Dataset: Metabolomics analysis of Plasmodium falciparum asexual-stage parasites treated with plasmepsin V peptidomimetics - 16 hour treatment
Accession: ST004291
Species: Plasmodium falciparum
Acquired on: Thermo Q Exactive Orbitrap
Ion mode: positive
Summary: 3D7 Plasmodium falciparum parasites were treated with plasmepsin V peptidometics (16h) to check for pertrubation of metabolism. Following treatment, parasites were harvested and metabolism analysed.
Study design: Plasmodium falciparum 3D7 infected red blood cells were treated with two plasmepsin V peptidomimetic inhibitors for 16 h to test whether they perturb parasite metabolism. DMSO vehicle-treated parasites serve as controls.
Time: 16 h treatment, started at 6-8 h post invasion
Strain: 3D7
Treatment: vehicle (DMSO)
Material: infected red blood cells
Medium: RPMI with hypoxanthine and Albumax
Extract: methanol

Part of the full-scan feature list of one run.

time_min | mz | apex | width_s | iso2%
15.23 | 379.215 | 6.2e4 | 13 | -
15.23 | 418.204 | 5.7e4 | 8 | -
15.23 | 599.400 | 5.1e4 | 10 | -
15.23 | 608.700 | 4.7e4 | 10 | -
15.23 | 351.249 | 4.6e4 | 14 | -
15.25 | 281.063 | 2.2e5 | 13 | -
15.25 | 1076.476 | 7.9e4 | 5 | -
15.25 | 646.044 | 7.1e4 | 12 | -
15.25 | 788.631 | 4.9e4 | 9 | -
15.25 | 558.720 | 4.5e4 | 29 | -
15.25 | 1028.502 | 4.1e4 | 7 | -
15.25 | 221.042 | 4.0e4 | 10 | -
15.25 | 186.123 | 3.9e4 | 20 | -
15.26 | 708.654 | 8.5e4 | 19 | -
15.26 | 114.091 | 8.2e4 | 16 | -
15.26 | 194.084 | 4.9e4 | 9 | -
15.26 | 680.650 | 4.6e4 | 10 | -
15.26 | 989.545 | 4.4e4 | 8 | -
15.28 | 428.036 | 3.3e5 | 18 | -
15.28 | 465.992 | 1.2e5 | 19 | -
15.28 | 209.069 | 5.7e4 | 18 | -
15.28 | 130.966 | 5.5e4 | 5 | -
15.28 | 327.008 | 5.1e4 | 12 | -
15.28 | 342.264 | 5.0e4 | 6 | -
15.28 | 199.169 | 4.6e4 | 7 | -
15.28 | 557.722 | 4.6e4 | 5 | -
15.28 | 309.093 | 4.3e4 | 27 | -
15.28 | 526.722 | 4.2e4 | 10 | -
15.28 | 412.796 | 3.9e4 | 11 | -
15.28 | 171.101 | 3.9e4 | 16 | -
15.29 | 642.696 | 8.1e4 | 37 | -
15.29 | 160.181 | 7.2e4 | 24 | -
15.29 | 216.063 | 6.2e4 | 11 | -
15.29 | 977.518 | 5.5e4 | 20 | -
15.29 | 377.790 | 5.1e4 | 8 | -
15.29 | 296.116 | 4.6e4 | 6 | -
15.29 | 1027.498 | 3.7e4 | 14 | -
15.31 | 243.026 | 5.8e4 | 11 | -
15.31 | 508.666 | 5.7e4 | 9 | -
15.31 | 616.652 | 5.3e4 | 39 | -
15.31 | 942.563 | 4.0e4 | 13 | -
15.31 | 139.018 | 3.9e4 | 6 | -
15.31 | 253.051 | 3.7e4 | 13 | -
15.32 | 657.677 | 6.1e4 | 23 | -
15.32 | 340.338 | 5.5e4 | 11 | -
15.32 | 278.063 | 5.1e4 | 12 | -
15.32 | 346.046 | 4.9e4 | 26 | -
15.32 | 301.008 | 4.1e4 | 9 | -
15.34 | 840.609 | 1.7e5 | 51 | -
15.34 | 939.566 | 6.4e4 | 6 | -
15.34 | 759.630 | 6.3e4 | 6 | -
15.34 | 503.948 | 6.2e4 | 16 | -
15.34 | 336.948 | 5.7e4 | 15 | -
15.34 | 429.039 | 5.7e4 | 11 | -
15.34 | 728.630 | 4.7e4 | 8 | -
15.34 | 227.114 | 4.6e4 | 13 | -
15.34 | 716.610 | 4.4e4 | 13 | -
15.34 | 1077.479 | 4.0e4 | 15 | -
15.36 | 538.744 | 3.4e5 | 53 | -
15.36 | 316.785 | 3.3e5 | 61 | -
15.36 | 138.919 | 3.2e5 | 77 | -
15.36 | 414.742 | 1.9e5 | 54 | -
15.36 | 639.701 | 7.2e4 | 32 | -
15.36 | 263.052 | 6.4e4 | 9 | -
15.36 | 807.610 | 5.7e4 | 11 | -
15.36 | 380.784 | 5.7e4 | 10 | -
15.36 | 329.005 | 5.3e4 | 17 | -
15.36 | 151.096 | 5.2e4 | 21 | -
15.36 | 480.741 | 4.3e4 | 5 | -
15.36 | 472.822 | 4.2e4 | 7 | -
15.36 | 339.834 | 3.7e4 | 6 | -
15.37 | 340.829 | 1.9e5 | 46 | -
15.37 | 372.751 | 1.3e5 | 53 | -
15.37 | 416.741 | 1.0e5 | 37 | -
15.37 | 195.122 | 8.9e4 | 406 | -
15.37 | 814.566 | 8.7e4 | 24 | -
15.37 | 757.631 | 8.6e4 | 13 | -
15.37 | 808.609 | 8.3e4 | 19 | -
15.37 | 842.607 | 6.2e4 | 22 | -
15.37 | 332.788 | 6.2e4 | 11 | -
15.37 | 707.655 | 5.5e4 | 19 | -
15.37 | 318.783 | 5.4e4 | 22 | -
15.37 | 596.677 | 4.7e4 | 9 | -
15.37 | 659.676 | 4.1e4 | 9 | -
15.37 | 498.401 | 4.0e4 | 14 | -
15.39 | 349.054 | 2.6e5 | 13 | -
15.39 | 387.010 | 2.3e5 | 12 | -
15.39 | 298.992 | 8.6e4 | 11 | -
15.39 | 424.966 | 8.5e4 | 11 | -
15.39 | 789.633 | 6.5e4 | 4 | -
15.39 | 273.073 | 6.2e4 | 57 | -
15.39 | 439.791 | 3.8e4 | 25 | -
15.40 | 640.698 | 2.8e5 | 53 | -
15.40 | 278.829 | 2.8e5 | 61 | -
15.40 | 678.653 | 1.7e5 | 52 | -
15.40 | 238.875 | 1.4e5 | 55 | -
15.40 | 877.565 | 7.8e4 | 7 | -
15.40 | 907.566 | 5.6e4 | 7 | -
15.40 | 1014.477 | 4.5e4 | 25 | -
15.42 | 878.565 | 1.6e5 | 29 | -
